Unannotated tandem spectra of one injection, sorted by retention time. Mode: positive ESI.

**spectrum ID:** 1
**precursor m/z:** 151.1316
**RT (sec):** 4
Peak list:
* 107.071,4%
* 108.091,4%
* 115.055,4%
* 115.966,5%
* 116.932,5%
* 117.055,4%
* 119.038,5%
* 120.081,11%
* 121.090,4%
* 126.970,4%
* 132.006,10%
* 134.095,34%
* 134.944,7%
* 135.105,100%
* 135.130,5%
* 136.108,16%
* 137.105,4%
* 151.131,37%
$$$$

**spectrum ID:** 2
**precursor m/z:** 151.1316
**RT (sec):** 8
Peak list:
* 91.057,2%
* 103.021,2%
* 104.051,2%
* 107.074,2%
* 110.975,2%
* 111.999,2%
* 112.953,2%
* 119.072,2%
* 120.080,10%
* 121.084,4%
* 132.002,4%
* 134.098,33%
* 135.105,100%
* 136.110,7%
* 147.000,2%
* 148.122,2%
* 149.121,2%
* 151.131,19%
$$$$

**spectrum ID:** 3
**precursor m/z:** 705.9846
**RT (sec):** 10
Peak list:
* 185.948,7%
* 309.958,8%
* 365.134,8%
* 401.445,9%
* 406.401,9%
* 468.068,8%
* 499.053,8%
* 503.875,10%
* 543.880,9%
* 572.060,7%
* 592.949,11%
* 602.027,10%
* 622.036,7%
* 629.987,9%
* 644.006,100%
* 645.010,22%
* 690.005,9%
* 705.974,23%
$$$$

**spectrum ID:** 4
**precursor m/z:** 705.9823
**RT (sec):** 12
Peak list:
* 213.128,13%
* 223.978,15%
* 229.000,10%
* 247.900,9%
* 292.983,16%
* 340.852,12%
* 372.092,10%
* 387.920,11%
* 462.402,9%
* 508.963,9%
* 521.966,14%
* 549.473,12%
* 560.010,12%
* 575.082,11%
* 582.095,16%
* 644.010,100%
* 645.013,26%
* 705.981,31%
$$$$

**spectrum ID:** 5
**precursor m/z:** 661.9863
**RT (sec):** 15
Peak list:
* 123.940,4%
* 279.971,4%
* 412.979,4%
* 477.201,5%
* 483.898,4%
* 506.447,4%
* 509.996,4%
* 538.967,4%
* 559.907,5%
* 568.458,5%
* 570.229,6%
* 602.024,6%
* 615.456,4%
* 622.022,4%
* 623.003,4%
* 640.985,5%
* 659.986,100%
* 661.983,12%
$$$$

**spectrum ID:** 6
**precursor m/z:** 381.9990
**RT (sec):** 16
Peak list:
* 154.968,10%
* 156.983,8%
* 168.953,8%
* 178.956,8%
* 182.972,7%
* 200.043,8%
* 203.052,100%
* 203.972,7%
* 204.057,17%
* 226.986,8%
* 270.979,9%
* 275.015,7%
* 290.993,9%
* 308.132,8%
* 322.975,8%
* 338.003,7%
* 351.035,8%
* 361.027,13%
$$$$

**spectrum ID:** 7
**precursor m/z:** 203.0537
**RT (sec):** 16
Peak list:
* 96.014,9%
* 110.923,10%
* 111.019,9%
* 112.027,42%
* 117.022,9%
* 120.026,9%
* 131.000,41%
* 147.032,24%
* 149.011,15%
* 156.036,54%
* 156.984,29%
* 158.981,11%
* 160.980,12%
* 165.040,20%
* 172.981,8%
* 191.020,20%
* 201.077,8%
* 203.052,100%
$$$$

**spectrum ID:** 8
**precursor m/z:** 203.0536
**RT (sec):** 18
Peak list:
* 110.944,14%
* 110.965,13%
* 112.029,32%
* 112.991,24%
* 124.036,13%
* 126.025,22%
* 128.953,15%
* 131.001,43%
* 144.989,15%
* 147.029,55%
* 149.011,26%
* 154.951,18%
* 156.035,100%
* 158.981,29%
* 159.033,14%
* 169.057,14%
* 174.972,18%
* 203.053,98%
$$$$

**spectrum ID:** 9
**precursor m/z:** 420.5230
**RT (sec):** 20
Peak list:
* 131.002,83%
* 149.024,44%
* 174.969,43%
* 191.054,58%
* 201.074,40%
* 222.987,48%
* 227.983,41%
* 240.020,45%
* 241.010,50%
* 299.997,53%
* 302.993,48%
* 329.053,49%
* 349.002,48%
* 354.931,42%
* 376.740,46%
* 377.021,100%
* 386.029,50%
* 396.242,42%
$$$$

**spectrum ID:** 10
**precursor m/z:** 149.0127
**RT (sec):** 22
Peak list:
* 104.051,4%
* 110.035,5%
* 110.978,4%
* 119.072,4%
* 120.081,7%
* 121.031,4%
* 122.095,4%
* 125.019,4%
* 126.125,5%
* 128.020,4%
* 128.983,4%
* 129.061,5%
* 133.031,11%
* 133.050,5%
* 134.096,38%
* 135.105,100%
* 136.105,16%
* 144.958,5%
$$$$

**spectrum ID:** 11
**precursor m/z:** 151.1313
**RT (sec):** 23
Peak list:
* 100.013,5%
* 110.009,5%
* 110.034,23%
* 110.977,8%
* 119.017,13%
* 120.082,14%
* 128.983,6%
* 130.015,5%
* 131.070,6%
* 132.009,6%
* 133.030,11%
* 134.097,39%
* 135.030,33%
* 135.104,100%
* 136.012,8%
* 136.106,26%
* 149.120,10%
* 151.130,35%
$$$$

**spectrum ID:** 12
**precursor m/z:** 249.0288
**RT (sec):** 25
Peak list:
* 110.978,11%
* 112.007,12%
* 130.046,13%
* 131.001,31%
* 138.973,22%
* 146.997,14%
* 149.011,19%
* 153.038,13%
* 156.058,12%
* 156.979,100%
* 157.978,12%
* 158.998,12%
* 174.994,31%
* 191.024,11%
* 193.003,13%
* 216.245,11%
* 247.059,12%
* 249.026,62%
$$$$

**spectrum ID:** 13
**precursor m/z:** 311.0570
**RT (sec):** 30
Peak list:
* 130.999,7%
* 138.966,6%
* 154.941,7%
* 155.082,100%
* 156.084,25%
* 157.086,13%
* 159.028,12%
* 162.061,8%
* 180.971,7%
* 191.027,7%
* 219.015,7%
* 221.095,7%
* 228.055,8%
* 230.055,8%
* 237.112,6%
* 263.062,7%
* 291.061,7%
* 309.131,9%
$$$$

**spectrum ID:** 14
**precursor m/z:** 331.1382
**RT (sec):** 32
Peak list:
* 100.992,13%
* 131.001,25%
* 132.001,11%
* 140.998,10%
* 149.015,11%
* 152.990,10%
* 177.005,54%
* 177.063,100%
* 195.018,18%
* 195.077,11%
* 211.039,13%
* 223.040,10%
* 229.047,15%
* 247.007,13%
* 247.059,15%
* 255.063,10%
* 273.078,15%
* 309.051,10%
$$$$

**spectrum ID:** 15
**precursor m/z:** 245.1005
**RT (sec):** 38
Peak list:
* 98.058,4%
* 113.033,5%
* 120.080,19%
* 125.070,8%
* 137.107,3%
* 153.102,4%
* 154.071,6%
* 156.977,4%
* 157.991,4%
* 166.085,15%
* 170.104,4%
* 173.008,4%
* 181.096,33%
* 182.103,5%
* 226.154,3%
* 227.221,4%
* 237.014,3%
* 245.099,100%
$$$$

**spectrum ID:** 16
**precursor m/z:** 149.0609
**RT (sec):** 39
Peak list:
* 90.981,6%
* 91.054,6%
* 103.055,6%
* 106.068,6%
* 107.053,6%
* 110.973,5%
* 119.072,6%
* 120.081,19%
* 121.065,7%
* 121.084,7%
* 131.006,6%
* 131.049,6%
* 133.083,5%
* 134.098,35%
* 135.104,100%
* 136.106,6%
* 147.011,5%
* 149.060,6%
$$$$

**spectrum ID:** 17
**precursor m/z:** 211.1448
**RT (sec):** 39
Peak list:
* 96.091,16%
* 110.063,17%
* 122.945,19%
* 125.985,19%
* 138.057,16%
* 139.091,20%
* 146.057,21%
* 151.032,22%
* 154.073,18%
* 167.129,20%
* 171.058,20%
* 176.984,17%
* 180.969,16%
* 183.145,18%
* 188.029,16%
* 192.062,18%
* 209.071,18%
* 211.143,100%
$$$$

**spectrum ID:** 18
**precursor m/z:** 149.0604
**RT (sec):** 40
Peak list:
* 103.057,6%
* 106.019,7%
* 106.068,6%
* 108.054,5%
* 108.085,5%
* 109.045,7%
* 110.013,6%
* 120.081,17%
* 122.097,6%
* 124.010,6%
* 128.021,6%
* 128.953,6%
* 131.002,6%
* 131.999,6%
* 134.096,47%
* 135.104,100%
* 136.104,10%
* 149.058,6%
$$$$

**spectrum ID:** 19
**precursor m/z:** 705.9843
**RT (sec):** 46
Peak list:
* 195.094,15%
* 337.264,11%
* 356.432,13%
* 364.955,15%
* 375.023,14%
* 412.012,12%
* 457.455,13%
* 519.826,13%
* 526.139,12%
* 582.011,11%
* 599.640,15%
* 602.016,18%
* 615.998,12%
* 616.102,12%
* 644.006,100%
* 645.006,25%
* 681.489,11%
* 705.981,18%
$$$$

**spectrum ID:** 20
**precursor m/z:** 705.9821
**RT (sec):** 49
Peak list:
* 167.111,12%
* 211.061,12%
* 290.006,13%
* 328.878,14%
* 362.920,12%
* 382.887,12%
* 460.012,14%
* 465.977,12%
* 499.088,14%
* 528.502,14%
* 567.006,14%
* 572.526,15%
* 602.012,17%
* 622.034,18%
* 644.011,100%
* 644.990,32%
* 683.209,12%
* 705.975,34%
$$$$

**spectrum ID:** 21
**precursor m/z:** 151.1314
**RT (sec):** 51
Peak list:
* 103.053,7%
* 107.072,8%
* 110.010,14%
* 114.965,5%
* 120.080,7%
* 122.097,6%
* 127.012,8%
* 128.022,7%
* 132.005,23%
* 134.055,7%
* 134.095,85%
* 134.997,7%
* 135.103,100%
* 135.933,5%
* 136.108,5%
* 137.111,8%
* 149.058,8%
* 151.132,13%
$$$$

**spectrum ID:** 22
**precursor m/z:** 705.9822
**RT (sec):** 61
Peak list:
* 125.993,13%
* 131.006,14%
* 284.988,21%
* 345.967,13%
* 386.959,11%
* 419.988,14%
* 464.012,11%
* 522.484,14%
* 553.136,13%
* 582.007,14%
* 602.021,20%
* 602.260,11%
* 603.022,16%
* 622.017,31%
* 641.698,13%
* 644.012,100%
* 645.019,30%
* 705.984,23%
$$$$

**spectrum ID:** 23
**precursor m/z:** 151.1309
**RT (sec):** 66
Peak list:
* 88.010,8%
* 104.039,8%
* 106.005,7%
* 109.053,7%
* 112.007,7%
* 116.982,8%
* 117.059,8%
* 119.015,8%
* 120.082,22%
* 128.991,7%
* 134.093,57%
* 135.105,100%
* 136.108,28%
* 137.110,10%
* 142.971,10%
* 148.080,7%
* 149.016,10%
* 151.132,17%
$$$$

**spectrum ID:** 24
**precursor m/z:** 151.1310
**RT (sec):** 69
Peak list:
* 100.988,8%
* 103.053,9%
* 104.999,7%
* 107.074,14%
* 111.007,7%
* 119.076,9%
* 120.025,9%
* 123.104,7%
* 128.986,7%
* 130.997,9%
* 132.004,29%
* 132.079,8%
* 134.097,55%
* 134.999,7%
* 135.104,100%
* 136.110,24%
* 138.088,8%
* 151.129,49%
$$$$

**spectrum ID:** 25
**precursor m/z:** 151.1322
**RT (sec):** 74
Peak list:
* 91.057,16%
* 110.976,9%
* 119.074,8%
* 120.081,10%
* 128.104,7%
* 132.002,39%
* 133.982,14%
* 134.097,37%
* 135.104,100%
* 135.143,10%
* 136.014,10%
* 136.049,7%
* 136.065,5%
* 136.107,18%
* 144.826,7%
* 149.026,12%
* 151.132,26%
$$$$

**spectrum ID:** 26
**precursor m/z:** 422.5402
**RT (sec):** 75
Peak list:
* 131.007,94%
* 149.031,34%
* 153.049,42%
* 173.018,34%
* 221.038,34%
* 243.076,34%
* 255.954,39%
* 279.059,36%
* 294.968,34%
* 297.984,36%
* 339.175,35%
* 348.961,50%
* 349.969,38%
* 369.000,40%
* 369.880,46%
* 377.012,100%
* 378.000,37%
* 381.354,39%
$$$$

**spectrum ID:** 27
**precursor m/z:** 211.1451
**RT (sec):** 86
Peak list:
* 99.066,12%
* 122.952,9%
* 130.997,10%
* 138.128,16%
* 140.050,11%
* 149.014,10%
* 149.058,11%
* 154.073,13%
* 163.028,14%
* 167.178,8%
* 168.134,10%
* 173.073,9%
* 175.035,8%
* 181.041,10%
* 183.148,10%
* 185.028,12%
* 185.104,7%
* 211.142,100%
$$$$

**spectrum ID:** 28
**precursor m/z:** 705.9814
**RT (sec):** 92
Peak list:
* 111.020,15%
* 279.808,12%
* 305.979,14%
* 311.968,13%
* 315.034,13%
* 447.944,13%
* 452.827,16%
* 452.877,13%
* 465.414,11%
* 486.914,13%
* 518.001,11%
* 573.169,12%
* 602.021,23%
* 644.006,100%
* 645.014,35%
* 646.016,16%
* 668.742,11%
* 705.973,20%
$$$$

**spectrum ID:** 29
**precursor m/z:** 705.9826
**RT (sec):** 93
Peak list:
* 258.972,12%
* 272.010,12%
* 283.978,11%
* 295.190,14%
* 365.122,12%
* 395.042,11%
* 442.422,14%
* 451.011,11%
* 463.986,13%
* 588.956,11%
* 599.952,12%
* 602.023,16%
* 611.910,13%
* 644.009,100%
* 645.014,22%
* 646.016,18%
* 654.063,11%
* 705.984,42%
$$$$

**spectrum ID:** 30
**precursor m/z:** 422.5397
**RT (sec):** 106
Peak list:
* 121.033,99%
* 139.062,86%
* 149.009,100%
* 177.007,70%
* 227.080,71%
* 240.015,71%
* 255.028,84%
* 286.081,70%
* 290.986,70%
* 331.007,74%
* 354.233,71%
* 375.211,73%
* 377.016,100%
* 378.023,89%
* 379.010,70%
* 380.073,86%
* 386.016,85%
* 397.046,89%
$$$$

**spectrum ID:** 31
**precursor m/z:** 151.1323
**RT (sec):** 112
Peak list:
* 89.940,9%
* 103.067,9%
* 105.071,9%
* 106.064,7%
* 118.920,8%
* 120.080,35%
* 121.085,18%
* 123.097,8%
* 128.021,12%
* 128.986,9%
* 131.001,8%
* 132.005,19%
* 132.081,7%
* 134.098,18%
* 135.103,100%
* 136.107,16%
* 146.031,10%
* 151.132,30%
$$$$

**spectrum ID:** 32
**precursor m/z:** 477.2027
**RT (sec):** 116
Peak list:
* 130.997,12%
* 136.000,10%
* 140.984,12%
* 235.077,25%
* 241.879,10%
* 253.085,25%
* 254.086,14%
* 271.096,19%
* 281.084,50%
* 283.105,100%
* 284.108,11%
* 299.094,41%
* 317.100,42%
* 349.068,10%
* 353.938,12%
* 387.245,11%
* 446.042,12%
* 477.208,13%
$$$$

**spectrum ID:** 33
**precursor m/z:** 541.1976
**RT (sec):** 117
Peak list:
* 186.923,3%
* 219.109,3%
* 240.060,3%
* 283.105,100%
* 284.108,17%
* 299.070,10%
* 300.076,4%
* 317.080,18%
* 335.088,22%
* 342.051,5%
* 343.058,3%
* 343.228,3%
* 345.075,18%
* 346.079,5%
* 363.086,14%
* 365.099,4%
* 390.070,3%
* 447.178,3%
$$$$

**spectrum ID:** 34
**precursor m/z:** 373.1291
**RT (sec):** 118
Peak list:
* 100.990,17%
* 113.987,13%
* 131.002,45%
* 177.008,100%
* 247.934,23%
* 248.922,14%
* 253.083,24%
* 271.095,20%
* 277.118,14%
* 281.082,25%
* 283.107,14%
* 289.110,18%
* 299.091,43%
* 301.098,14%
* 335.097,14%
* 343.116,35%
* 345.123,22%
* 361.129,17%
$$$$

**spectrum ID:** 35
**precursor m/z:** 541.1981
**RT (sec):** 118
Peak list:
* 283.105,100%
* 284.106,14%
* 285.112,2%
* 299.070,15%
* 300.069,4%
* 317.082,17%
* 318.082,3%
* 329.103,2%
* 335.092,10%
* 336.091,3%
* 343.059,2%
* 345.077,18%
* 346.080,3%
* 346.662,2%
* 363.085,10%
* 364.087,5%
* 365.083,2%
* 498.603,1%
$$$$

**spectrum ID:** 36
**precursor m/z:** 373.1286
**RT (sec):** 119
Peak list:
* 115.035,19%
* 131.001,32%
* 167.020,19%
* 175.029,10%
* 177.006,100%
* 180.065,17%
* 195.017,26%
* 197.127,19%
* 253.086,17%
* 263.071,11%
* 271.094,16%
* 273.097,11%
* 280.092,16%
* 299.036,10%
* 299.084,22%
* 317.107,28%
* 343.113,12%
* 347.112,11%
$$$$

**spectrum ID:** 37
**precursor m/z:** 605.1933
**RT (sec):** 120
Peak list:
* 261.122,25%
* 280.097,59%
* 281.096,24%
* 299.069,36%
* 300.079,21%
* 317.078,44%
* 318.080,19%
* 335.092,41%
* 336.092,19%
* 345.075,100%
* 346.077,21%
* 347.083,16%
* 363.083,52%
* 364.084,18%
* 410.160,16%
* 410.656,18%
* 430.738,15%
* 559.179,24%
$$$$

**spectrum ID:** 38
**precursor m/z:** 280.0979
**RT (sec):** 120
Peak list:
* 107.051,21%
* 136.074,33%
* 147.007,20%
* 151.125,16%
* 185.064,23%
* 196.071,19%
* 197.123,20%
* 205.087,19%
* 205.198,20%
* 212.064,19%
* 232.950,17%
* 235.069,20%
* 237.119,26%
* 246.127,23%
* 253.049,18%
* 258.079,18%
* 261.143,22%
* 280.095,100%
$$$$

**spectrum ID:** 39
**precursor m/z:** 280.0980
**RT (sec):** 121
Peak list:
* 107.050,8%
* 137.070,7%
* 149.016,7%
* 150.976,8%
* 153.066,7%
* 155.082,8%
* 161.128,7%
* 167.055,7%
* 170.132,7%
* 211.057,8%
* 215.023,9%
* 215.119,9%
* 236.031,9%
* 239.989,7%
* 242.019,8%
* 261.123,16%
* 263.107,7%
* 280.096,100%
$$$$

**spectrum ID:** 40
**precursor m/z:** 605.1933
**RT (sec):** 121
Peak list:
* 98.974,10%
* 154.083,10%
* 224.982,12%
* 254.003,18%
* 261.117,12%
* 280.095,39%
* 299.070,63%
* 317.081,98%
* 335.091,44%
* 345.009,12%
* 345.073,64%
* 346.082,18%
* 363.084,100%
* 365.083,19%
* 378.158,11%
* 410.147,17%
* 559.179,38%
* 603.442,10%
$$$$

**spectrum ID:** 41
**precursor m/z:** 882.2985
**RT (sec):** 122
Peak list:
* 290.996,14%
* 315.050,26%
* 317.083,28%
* 333.050,42%
* 335.058,14%
* 335.095,15%
* 359.050,14%
* 361.042,55%
* 362.063,30%
* 363.061,19%
* 380.073,100%
* 575.151,59%
* 576.184,14%
* 621.162,31%
* 622.177,66%
* 623.181,21%
* 624.182,19%
* 626.310,18%
$$$$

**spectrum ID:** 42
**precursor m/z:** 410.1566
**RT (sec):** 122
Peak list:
* 109.992,9%
* 153.010,8%
* 155.079,9%
* 209.005,9%
* 212.057,11%
* 236.007,11%
* 242.040,8%
* 244.104,9%
* 261.124,17%
* 280.095,100%
* 280.201,9%
* 281.099,17%
* 282.089,8%
* 299.071,16%
* 317.078,9%
* 323.216,10%
* 341.238,10%
* 367.057,9%
$$$$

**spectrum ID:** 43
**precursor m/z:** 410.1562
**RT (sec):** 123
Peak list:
* 107.046,11%
* 140.000,12%
* 194.045,12%
* 248.017,11%
* 261.129,27%
* 280.095,100%
* 281.096,33%
* 281.134,11%
* 282.093,14%
* 299.068,18%
* 300.069,22%
* 317.086,14%
* 318.083,12%
* 329.097,23%
* 335.094,23%
* 336.088,12%
* 347.112,18%
* 382.054,11%
$$$$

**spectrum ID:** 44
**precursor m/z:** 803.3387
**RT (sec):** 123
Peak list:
* 280.097,41%
* 281.087,8%
* 283.105,100%
* 284.110,11%
* 285.099,9%
* 299.070,20%
* 300.073,17%
* 335.080,12%
* 337.110,9%
* 347.089,9%
* 410.157,19%
* 410.278,9%
* 410.656,32%
* 411.156,10%
* 543.219,16%
* 544.227,13%
* 565.112,9%
* 607.149,9%
$$$$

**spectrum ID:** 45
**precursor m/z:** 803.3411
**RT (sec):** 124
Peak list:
* 282.089,12%
* 283.105,100%
* 284.107,20%
* 301.053,13%
* 321.071,11%
* 336.092,10%
* 345.077,11%
* 364.096,21%
* 410.159,17%
* 450.543,11%
* 469.140,14%
* 477.479,11%
* 539.124,12%
* 541.219,14%
* 543.219,15%
* 566.655,11%
* 605.177,12%
* 614.463,12%
$$$$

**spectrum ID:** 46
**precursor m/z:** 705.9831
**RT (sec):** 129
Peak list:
* 278.089,12%
* 307.911,12%
* 337.096,11%
* 359.916,12%
* 431.829,16%
* 439.038,11%
* 449.069,10%
* 457.999,11%
* 534.084,15%
* 582.009,13%
* 589.077,12%
* 602.027,21%
* 612.077,13%
* 615.978,12%
* 644.009,100%
* 645.008,24%
* 668.001,11%
* 705.975,31%
$$$$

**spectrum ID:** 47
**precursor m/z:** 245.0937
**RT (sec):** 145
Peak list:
* 98.026,14%
* 105.005,12%
* 120.082,13%
* 127.023,15%
* 130.074,15%
* 131.067,12%
* 154.078,15%
* 180.174,12%
* 195.038,12%
* 195.058,12%
* 197.127,100%
* 198.129,21%
* 199.133,14%
* 202.080,13%
* 215.099,14%
* 225.122,45%
* 226.136,19%
* 243.150,13%
$$$$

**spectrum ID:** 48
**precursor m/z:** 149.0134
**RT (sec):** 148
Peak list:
* 104.047,10%
* 105.062,13%
* 106.010,10%
* 106.016,14%
* 110.979,9%
* 119.016,16%
* 120.078,27%
* 124.012,14%
* 128.021,14%
* 128.984,17%
* 129.036,9%
* 130.071,10%
* 132.001,31%
* 134.097,58%
* 135.104,100%
* 136.111,16%
* 139.069,10%
* 149.016,11%
$$$$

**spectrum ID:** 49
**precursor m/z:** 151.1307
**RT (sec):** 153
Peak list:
* 88.014,11%
* 90.978,12%
* 104.013,10%
* 106.062,21%
* 108.083,11%
* 110.009,13%
* 115.052,10%
* 120.080,12%
* 121.087,11%
* 122.059,11%
* 132.003,10%
* 133.021,9%
* 134.096,48%
* 135.104,100%
* 136.108,28%
* 138.088,10%
* 139.095,11%
* 151.131,36%
$$$$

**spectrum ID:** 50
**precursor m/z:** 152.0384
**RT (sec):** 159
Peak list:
* 88.014,7%
* 94.063,7%
* 110.973,10%
* 119.022,8%
* 120.028,6%
* 120.073,10%
* 121.083,7%
* 126.020,9%
* 128.984,7%
* 132.003,8%
* 134.096,27%
* 135.105,62%
* 136.105,7%
* 137.035,9%
* 137.058,7%
* 144.992,8%
* 146.048,7%
* 150.127,100%
$$$$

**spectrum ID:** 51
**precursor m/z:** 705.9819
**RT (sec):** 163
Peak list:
* 329.957,11%
* 341.079,11%
* 365.133,13%
* 406.023,11%
* 449.027,11%
* 479.036,15%
* 509.909,12%
* 510.013,15%
* 519.023,17%
* 537.899,13%
* 550.984,11%
* 578.479,16%
* 602.015,29%
* 614.946,20%
* 622.020,16%
* 644.005,100%
* 645.008,18%
* 705.978,18%
$$$$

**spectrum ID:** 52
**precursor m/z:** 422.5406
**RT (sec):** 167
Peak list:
* 100.992,30%
* 131.001,41%
* 178.020,28%
* 209.019,29%
* 211.139,29%
* 230.898,31%
* 253.077,43%
* 268.953,34%
* 275.979,39%
* 276.029,30%
* 313.207,31%
* 317.206,35%
* 338.266,31%
* 348.039,41%
* 354.945,37%
* 359.210,29%
* 377.019,100%
* 420.657,32%
$$$$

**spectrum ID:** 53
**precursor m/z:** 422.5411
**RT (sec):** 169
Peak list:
* 131.000,31%
* 152.024,19%
* 170.941,21%
* 175.032,16%
* 202.975,19%
* 213.008,18%
* 219.087,19%
* 221.118,19%
* 239.046,17%
* 256.999,19%
* 267.040,16%
* 319.010,16%
* 321.174,16%
* 329.954,22%
* 376.272,16%
* 377.016,100%
* 388.460,20%
* 405.357,19%
$$$$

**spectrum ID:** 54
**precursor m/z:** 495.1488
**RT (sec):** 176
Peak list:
* 142.938,17%
* 149.011,12%
* 183.114,12%
* 197.062,16%
* 236.931,10%
* 239.086,11%
* 271.098,11%
* 278.116,12%
* 279.984,13%
* 333.307,13%
* 354.069,12%
* 375.199,55%
* 376.913,13%
* 404.133,10%
* 429.949,11%
* 492.057,10%
* 493.373,10%
* 495.150,100%
$$$$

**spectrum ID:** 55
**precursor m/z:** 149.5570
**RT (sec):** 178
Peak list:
* 98.963,6%
* 103.053,10%
* 104.004,7%
* 104.047,7%
* 106.062,7%
* 107.075,11%
* 108.023,12%
* 108.078,10%
* 110.973,9%
* 111.005,6%
* 120.079,14%
* 124.018,6%
* 132.005,18%
* 134.096,38%
* 135.105,100%
* 136.112,9%
* 141.992,5%
* 147.050,10%
$$$$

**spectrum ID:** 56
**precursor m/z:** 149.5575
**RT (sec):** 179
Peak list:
* 107.073,8%
* 110.007,7%
* 115.007,7%
* 115.989,5%
* 120.079,12%
* 122.011,4%
* 128.984,7%
* 131.049,7%
* 132.074,6%
* 134.054,7%
* 134.097,31%
* 134.942,7%
* 135.104,100%
* 135.141,6%
* 136.108,14%
* 144.958,6%
* 147.086,6%
$$$$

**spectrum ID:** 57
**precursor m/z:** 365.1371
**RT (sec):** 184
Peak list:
* 116.994,21%
* 168.026,21%
* 192.117,21%
* 209.025,24%
* 282.946,21%
* 287.163,21%
* 290.057,21%
* 319.094,32%
* 323.091,27%
* 325.117,21%
* 337.122,22%
* 341.102,33%
* 343.101,23%
* 346.073,31%
* 346.167,21%
* 348.114,24%
* 363.083,26%
* 365.135,100%
$$$$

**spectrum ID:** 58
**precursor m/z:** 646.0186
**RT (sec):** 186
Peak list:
* 145.068,5%
* 211.145,9%
* 262.059,5%
* 313.200,5%
* 324.059,5%
* 337.681,7%
* 351.128,5%
* 383.023,5%
* 434.214,4%
* 435.675,5%
* 438.030,5%
* 439.113,4%
* 445.065,10%
* 457.344,4%
* 479.159,5%
* 540.635,5%
* 551.279,5%
* 644.010,100%
$$$$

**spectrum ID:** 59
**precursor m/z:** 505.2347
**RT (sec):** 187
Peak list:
* 181.143,10%
* 230.113,11%
* 249.092,25%
* 267.100,44%
* 277.088,10%
* 279.129,14%
* 285.114,20%
* 295.096,83%
* 297.057,19%
* 298.066,12%
* 303.120,16%
* 313.105,100%
* 314.115,24%
* 315.107,15%
* 331.114,64%
* 332.118,23%
* 345.127,11%
* 477.230,11%
$$$$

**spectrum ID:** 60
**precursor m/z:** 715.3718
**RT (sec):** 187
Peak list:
* 249.092,9%
* 267.099,13%
* 279.051,8%
* 295.095,57%
* 296.095,17%
* 297.064,7%
* 313.105,87%
* 314.111,17%
* 331.116,60%
* 331.212,5%
* 332.124,16%
* 415.155,6%
* 503.210,5%
* 505.232,100%
* 506.238,26%
* 507.237,9%
* 523.242,49%
* 524.240,19%
$$$$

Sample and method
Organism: Streptococcus mutans
MS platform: maXis
Sample: material: biofilm extract
Data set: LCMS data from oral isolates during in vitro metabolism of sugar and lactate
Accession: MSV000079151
